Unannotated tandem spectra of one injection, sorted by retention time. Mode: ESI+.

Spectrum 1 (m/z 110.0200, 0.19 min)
69.9343 [0.08]
72.9374 [0.12]
77.9990 [0.14]
87.0042 [1.00]
96.0091 [0.04]

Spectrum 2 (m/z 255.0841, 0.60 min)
85.0290 [0.06]
95.0574 [0.07]
119.9948 [0.06]
127.1456 [0.06]
128.0708 [0.11]
138.8363 [0.07]
148.1704 [0.07]
181.0739 [0.11]
255.0842 [1.00]

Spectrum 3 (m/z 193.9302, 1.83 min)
58.0656 [0.33]
135.0440 [1.00]
188.9250 [0.14]
193.9302 [0.11]

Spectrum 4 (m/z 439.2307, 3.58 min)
51.9745 [0.06]
65.0642 [0.07]
184.0732 [0.13]
325.0964 [0.07]
355.0851 [0.09]
397.4116 [0.10]
439.2328 [1.00]

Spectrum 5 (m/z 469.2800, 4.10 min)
51.9126 [0.05]
186.9301 [0.08]
253.9690 [0.09]
388.9065 [0.11]
469.2806 [1.00]

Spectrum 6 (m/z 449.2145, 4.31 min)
411.7891 [0.19]
417.1914 [1.00]
447.2472 [0.19]

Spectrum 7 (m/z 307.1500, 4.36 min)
52.9400 [0.05]
55.9348 [0.06]
79.0545 [0.05]
95.0494 [0.08]
95.0861 [0.05]
105.0695 [0.06]
110.0524 [0.06]
145.1019 [0.07]
151.1112 [0.08]
220.9060 [0.09]
280.9268 [0.06]
289.1799 [0.10]
307.1517 [1.00]

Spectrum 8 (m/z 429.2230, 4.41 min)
69.9039 [0.78]
115.0465 [0.65]
202.8358 [0.81]
276.2316 [1.00]

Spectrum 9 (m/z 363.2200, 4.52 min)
55.0184 [0.04]
55.0548 [0.04]
71.0496 [0.04]
71.0860 [0.07]
81.0696 [0.06]
99.0811 [0.04]
101.0597 [0.11]
107.0494 [0.05]
111.0805 [0.06]
113.0599 [0.06]
117.0703 [0.05]
121.0649 [0.07]
129.0543 [0.06]
131.0853 [0.06]
187.1125 [0.06]
205.1230 [0.06]
215.1108 [0.05]
363.2152 [1.00]

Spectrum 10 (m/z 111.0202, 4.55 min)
55.0548 [0.07]
55.9349 [0.06]
69.9343 [0.20]
70.9421 [0.18]
70.9582 [0.36]
77.9990 [0.05]
87.0041 [0.29]
88.0043 [1.00]
88.9523 [0.04]
88.9684 [0.13]
89.0020 [0.15]
97.0095 [0.46]
98.0074 [0.05]

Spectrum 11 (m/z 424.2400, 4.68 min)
53.0832 [0.04]
239.2869 [0.05]
310.0917 [0.06]
424.2379 [1.00]

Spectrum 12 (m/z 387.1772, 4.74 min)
95.0861 [0.05]
97.1016 [0.07]
125.0965 [0.10]
186.1494 [0.12]
304.0671 [0.07]
387.1769 [1.00]

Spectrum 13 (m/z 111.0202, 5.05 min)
69.9342 [0.12]
70.9421 [0.20]
70.9581 [0.23]
77.9989 [0.10]
87.0041 [0.70]
88.0042 [1.00]
88.9523 [0.07]
88.9685 [0.07]
89.0020 [0.16]
96.0091 [0.07]
97.0095 [0.52]
98.0069 [0.08]

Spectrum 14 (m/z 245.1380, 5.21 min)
55.0548 [0.21]
56.9653 [0.08]
57.0340 [0.16]
67.0547 [0.25]
69.0337 [0.15]
69.0702 [0.07]
79.0542 [0.05]
81.0701 [0.07]
83.0855 [0.34]
91.0538 [0.05]
93.0701 [0.05]
97.1012 [1.00]
107.0856 [0.31]
117.0697 [0.06]
125.0961 [0.99]
129.0695 [0.04]
131.0021 [0.05]
143.1071 [0.05]
149.0124 [0.16]
163.0705 [0.05]
171.1016 [0.10]
185.1326 [0.08]
189.1125 [0.70]
204.1085 [0.29]
213.1140 [0.49]
227.1267 [0.05]
245.1364 [0.53]

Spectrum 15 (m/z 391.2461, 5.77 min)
67.0546 [0.08]
71.0857 [0.07]
107.1045 [0.06]
154.9463 [0.06]
330.0435 [0.07]
351.1862 [0.08]
391.2489 [1.00]

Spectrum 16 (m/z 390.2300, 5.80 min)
57.0342 [0.07]
67.0546 [0.06]
76.9377 [0.06]
79.0544 [0.07]
91.0541 [0.08]
129.0697 [0.05]
131.0495 [0.06]
131.0860 [0.10]
137.0962 [0.06]
149.0961 [0.08]
171.8145 [0.06]
189.1544 [0.06]
390.2331 [1.00]

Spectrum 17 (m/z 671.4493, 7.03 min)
76.0487 [0.05]
86.0968 [0.11]
105.9919 [0.05]
144.1053 [0.06]
184.0734 [1.00]
243.9641 [0.06]
249.7490 [0.06]
347.2195 [0.35]
487.2392 [0.08]

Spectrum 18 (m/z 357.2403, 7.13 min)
99.0821 [0.03]
115.8950 [0.02]
115.9641 [0.12]
133.9746 [0.03]
184.0739 [0.04]
186.0607 [0.03]
357.2399 [1.00]

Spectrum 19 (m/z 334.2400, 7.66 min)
57.0703 [0.17]
70.9830 [0.13]
79.9753 [0.14]
81.0702 [0.31]
85.0649 [0.15]
91.0543 [0.17]
93.0700 [0.23]
95.0857 [0.20]
143.8826 [0.14]
151.1124 [0.23]
235.2163 [0.16]
267.0874 [0.15]
322.0693 [0.16]
334.2436 [1.00]

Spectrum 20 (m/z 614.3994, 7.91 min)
55.9349 [0.16]
71.9296 [0.06]
72.9374 [0.11]
90.9477 [0.14]
165.9711 [0.04]
275.0724 [0.07]
277.0884 [0.12]
278.0964 [0.07]
289.0875 [0.05]
291.1035 [0.05]
332.1446 [0.06]
334.1589 [1.00]
335.1649 [0.12]

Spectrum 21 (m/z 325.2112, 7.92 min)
50.0515 [0.03]
54.0700 [0.03]
83.1148 [0.04]
151.0195 [0.04]
202.0615 [0.06]
233.8997 [0.06]
261.8952 [0.28]
315.3694 [0.07]
325.2119 [1.00]

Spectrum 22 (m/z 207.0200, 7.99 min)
115.9640 [1.00]
116.9722 [0.05]
133.9745 [0.30]
165.9907 [0.06]
184.0014 [0.10]

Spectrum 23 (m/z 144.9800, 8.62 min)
62.9294 [0.21]
103.9555 [0.12]
120.9649 [0.04]
121.9661 [1.00]

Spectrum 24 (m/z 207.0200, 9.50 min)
115.9641 [1.00]
116.9719 [0.04]
133.9746 [0.27]
165.9913 [0.07]
184.0014 [0.12]

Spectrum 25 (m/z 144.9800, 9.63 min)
62.9294 [0.21]
103.9555 [0.11]
121.9661 [1.00]

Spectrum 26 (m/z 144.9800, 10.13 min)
62.9295 [0.19]
103.9557 [0.12]
121.9661 [1.00]

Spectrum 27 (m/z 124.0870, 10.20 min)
123.0803 [0.23]
123.0915 [0.08]
123.0996 [0.14]
124.0871 [1.00]

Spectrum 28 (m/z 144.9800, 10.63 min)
62.9295 [0.19]
103.9556 [0.13]
121.9661 [1.00]

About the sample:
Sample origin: Mus musculus
Instrument: Q Exactive
Run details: method: C18 reverse phase, positive ESI, Q Exactive; extract: methanol-water (1:1); sex: female; material: kidney
Data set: ABX 3D Mouse Plates 17-21
MassIVE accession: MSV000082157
